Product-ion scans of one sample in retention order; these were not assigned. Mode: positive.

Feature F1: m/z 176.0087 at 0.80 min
76.998;25 / 86.001;41 / 86.082;11
87.994;12 / 90.002;13 / 94.990;14
95.008;100 / 95.999;9 / 96.998;10
98.988;14 / 104.014;40 / 112.942;13
116.005;30 / 125.011;25

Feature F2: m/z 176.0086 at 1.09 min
77.003;13 / 86.005;11 / 88.971;4
94.989;5 / 95.010;100 / 96.008;8
104.014;21 / 106.951;4 / 113.021;4
116.006;22 / 116.967;4 / 125.011;3
137.003;3 / 146.006;6

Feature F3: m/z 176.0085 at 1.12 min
77.000;13 / 86.003;51 / 86.993;5
88.001;7 / 95.009;100 / 95.999;22
104.014;31 / 105.012;10 / 109.001;8
116.006;27 / 117.009;7 / 118.994;6
125.013;9 / 146.009;26

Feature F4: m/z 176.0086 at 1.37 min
76.997;18 / 77.987;12 / 86.002;63
86.993;7 / 95.011;100 / 95.998;7
100.979;12 / 104.016;49 / 116.007;54
118.954;7 / 118.994;6 / 125.015;15
137.002;5 / 146.009;34

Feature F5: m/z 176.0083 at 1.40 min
77.000;15 / 77.036;8 / 77.988;7
86.000;50 / 86.995;13 / 95.009;100
96.005;15 / 96.994;11 / 104.015;47
105.018;7 / 116.007;63 / 117.003;7
125.009;10 / 146.008;11

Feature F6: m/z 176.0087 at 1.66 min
77.988;10 / 79.020;15 / 86.005;82
87.008;7 / 87.975;11 / 95.009;100
96.001;31 / 99.011;13 / 104.013;42
107.001;7 / 107.994;20 / 116.006;69
146.005;19 / 165.794;25

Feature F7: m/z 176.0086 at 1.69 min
77.000;13 / 78.993;12 / 86.003;96
86.999;10 / 94.905;6 / 95.009;100
95.999;7 / 97.006;15 / 99.993;6
104.014;43 / 109.989;6 / 116.006;42
116.995;7 / 146.009;16

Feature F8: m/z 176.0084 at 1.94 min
77.984;5 / 86.004;42 / 87.997;4
95.009;100 / 95.998;7 / 97.010;6
102.954;5 / 104.013;36 / 106.999;7
116.008;40 / 116.996;15 / 125.012;14
137.002;8 / 146.009;14

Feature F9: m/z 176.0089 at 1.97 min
76.998;17 / 77.989;14 / 86.004;19
86.993;14 / 87.998;6 / 95.009;100
96.004;7 / 104.015;25 / 108.995;3
109.981;3 / 116.003;24 / 120.004;4
125.010;10 / 146.007;13

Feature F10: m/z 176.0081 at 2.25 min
71.002;5 / 73.982;5 / 77.000;27
86.004;38 / 86.994;19 / 95.011;100
96.007;14 / 104.015;41 / 106.999;5
116.007;55 / 116.049;7 / 116.125;4
125.012;9 / 146.007;35

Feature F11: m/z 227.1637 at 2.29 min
131.049;13 / 156.044;12 / 156.066;15
157.077;63 / 167.058;11 / 181.080;13
183.056;28 / 184.063;26 / 185.072;100
186.076;8 / 201.065;11 / 208.065;7
209.071;89 / 210.078;8

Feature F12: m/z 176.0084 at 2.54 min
76.998;25 / 77.987;18 / 79.022;6
86.004;55 / 86.992;9 / 95.010;100
96.000;5 / 102.953;4 / 104.015;51
107.002;8 / 116.007;46 / 120.970;5
125.011;7 / 146.011;21

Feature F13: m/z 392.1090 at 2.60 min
185.036;27 / 213.032;9 / 216.056;51
244.048;54 / 255.035;12 / 273.050;13
301.046;9 / 302.062;16 / 343.070;19
360.061;17 / 360.086;17 / 375.085;100
376.092;12 / 392.107;21

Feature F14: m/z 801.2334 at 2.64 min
142.124;5 / 145.064;26 / 157.061;4
173.058;29 / 189.055;42 / 190.060;6
201.058;4 / 202.056;5 / 203.071;40
229.047;6 / 229.100;4 / 247.060;100
248.068;21 / 401.128;6

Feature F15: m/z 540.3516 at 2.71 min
131.089;4 / 144.105;7 / 234.134;5
236.082;4 / 236.151;64 / 237.156;5
238.155;4 / 331.199;8 / 504.338;29
505.319;5 / 522.340;13 / 523.349;5
524.324;3 / 540.357;100

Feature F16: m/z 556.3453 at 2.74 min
236.151;63 / 237.154;7 / 331.204;12
332.204;13 / 360.203;7 / 390.216;9
424.233;4 / 426.254;14 / 456.260;4
520.331;15 / 537.323;16 / 538.336;22
539.346;7 / 556.352;100

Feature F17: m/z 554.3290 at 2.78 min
95.087;3 / 144.104;4 / 162.115;4
218.138;5 / 236.150;70 / 237.152;4
331.200;29 / 332.208;4 / 440.247;4
518.322;8 / 536.327;100 / 537.332;25
538.341;4 / 554.335;41

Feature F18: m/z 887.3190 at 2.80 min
171.092;22 / 183.092;7 / 188.083;10
199.051;15 / 199.087;14 / 228.078;21
229.097;9 / 240.077;100 / 241.082;14
257.094;8 / 426.158;24 / 427.161;6
444.169;62 / 445.172;12

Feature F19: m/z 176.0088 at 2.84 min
76.998;5 / 86.004;31 / 86.085;3
86.993;10 / 88.926;5 / 95.011;100
103.998;7 / 104.016;33 / 106.997;5
108.134;7 / 116.007;31 / 120.004;5
125.013;21 / 137.004;5

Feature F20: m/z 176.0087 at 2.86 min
76.999;8 / 86.004;29 / 86.995;12
95.010;100 / 96.007;11 / 98.001;7
99.998;4 / 104.016;21 / 116.005;15
125.015;4

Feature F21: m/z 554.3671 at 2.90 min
96.057;5 / 107.084;4 / 144.102;4
159.080;5 / 202.138;5 / 218.144;6
236.151;100 / 237.152;10 / 331.205;15
504.337;57 / 505.345;12 / 522.357;18
523.348;6 / 554.373;81

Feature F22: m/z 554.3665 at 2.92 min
87.045;5 / 119.088;5 / 159.118;4
162.115;10 / 199.100;4 / 236.151;80
237.157;13 / 331.199;20 / 504.336;61
505.335;8 / 522.351;29 / 523.349;6
536.333;6 / 554.373;100

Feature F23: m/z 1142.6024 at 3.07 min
312.144;3 / 321.143;3 / 411.213;7
483.235;21 / 484.238;6 / 582.304;100
583.307;30 / 584.310;5

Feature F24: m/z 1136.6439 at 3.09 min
144.102;100 / 145.105;9 / 172.097;59
172.134;42 / 200.128;6 / 272.150;28
343.224;65 / 344.227;12 / 371.219;33
372.223;7 / 514.314;22 / 542.310;17
560.320;77 / 561.324;21

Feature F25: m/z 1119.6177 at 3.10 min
142.123;8 / 144.103;100 / 145.098;7
172.098;73 / 172.135;41 / 173.098;9
200.094;7 / 272.151;21 / 343.222;39
344.224;7 / 371.223;34 / 514.320;27
542.311;19 / 560.326;53

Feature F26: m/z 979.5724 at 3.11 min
72.081;8 / 144.102;100 / 145.107;8
172.098;40 / 172.133;27 / 272.150;17
343.225;54 / 344.227;7 / 371.218;36
372.225;5 / 514.315;14 / 542.309;18
560.321;62 / 561.324;15

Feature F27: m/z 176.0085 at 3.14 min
76.997;15 / 77.990;16 / 86.004;29
87.001;10 / 87.999;7 / 95.010;100
96.009;10 / 98.912;5 / 104.014;17
107.005;8 / 109.987;9 / 116.006;23
125.011;13 / 146.010;13

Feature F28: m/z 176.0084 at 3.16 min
86.003;51 / 86.995;7 / 87.995;4
95.010;100 / 96.000;14 / 103.971;4
104.014;28 / 107.001;3 / 116.007;43
116.996;4 / 118.995;5 / 125.009;5
138.999;6 / 146.006;4

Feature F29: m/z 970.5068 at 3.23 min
173.136;23 / 189.092;18 / 203.138;21
233.152;100 / 267.141;16 / 279.144;27
321.178;20 / 363.200;18 / 381.202;32
391.193;20 / 409.196;25 / 459.246;18
485.243;15 / 582.295;16

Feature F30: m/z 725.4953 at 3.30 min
123.122;7 / 137.060;100 / 157.012;7
195.102;7 / 265.091;7 / 279.045;8
305.099;11 / 313.085;9 / 319.223;11
345.159;12 / 431.204;8 / 481.089;12
484.710;9 / 671.340;7

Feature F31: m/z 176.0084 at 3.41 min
76.998;11 / 86.003;38 / 86.992;13
95.009;100 / 96.004;7 / 97.006;4
104.015;19 / 106.999;3 / 109.986;4
116.003;15 / 119.000;6 / 137.004;7
146.005;8 / 155.011;3

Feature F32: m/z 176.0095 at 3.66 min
76.997;38 / 86.002;46 / 86.118;13
86.988;18 / 95.010;100 / 95.997;18
104.013;92 / 107.004;14 / 116.005;82
117.061;17 / 146.008;19

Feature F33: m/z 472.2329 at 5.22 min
154.998;21 / 157.016;34 / 167.006;19
167.040;24 / 179.040;24 / 183.031;17
219.042;20 / 225.004;19 / 237.008;24
301.078;27 / 385.210;55 / 413.199;100
414.206;48 / 431.211;31

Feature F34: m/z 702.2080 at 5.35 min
73.046;27 / 91.058;26 / 223.063;59
225.043;68 / 281.054;21 / 285.010;44
299.062;100 / 300.063;22 / 355.072;84
356.077;27 / 359.033;32 / 371.101;55
429.090;33 / 445.125;24

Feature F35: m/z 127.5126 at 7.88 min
71.930;100 / 77.986;8 / 79.022;10
79.976;5 / 87.906;10 / 88.979;7
89.940;20 / 90.946;12 / 95.009;10
99.944;24 / 105.958;8 / 106.993;8
108.957;19 / 112.958;11

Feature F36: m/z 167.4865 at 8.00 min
92.976;11 / 100.000;100 / 100.112;10
100.969;8 / 100.987;24 / 101.999;64
102.971;13 / 109.004;16 / 111.002;10
120.982;7 / 130.005;7 / 138.018;9
150.956;8 / 153.930;8

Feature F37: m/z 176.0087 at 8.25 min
76.997;6 / 77.989;6 / 83.964;5
86.004;40 / 86.992;12 / 95.009;100
96.004;8 / 97.997;7 / 104.014;33
105.013;5 / 116.005;36 / 116.103;5
116.140;6 / 146.009;12

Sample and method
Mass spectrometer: Maxis II HD Bruker q-TOF
Run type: standard
Material: 4-hydroxy-9-(4-hydroxy-3,5-dimethoxyphenyl)-5a,6,8a,9-tetrahydro-5H-[2]benzofuro[5,6-f][1,3]benzodioxol-8-one
Title: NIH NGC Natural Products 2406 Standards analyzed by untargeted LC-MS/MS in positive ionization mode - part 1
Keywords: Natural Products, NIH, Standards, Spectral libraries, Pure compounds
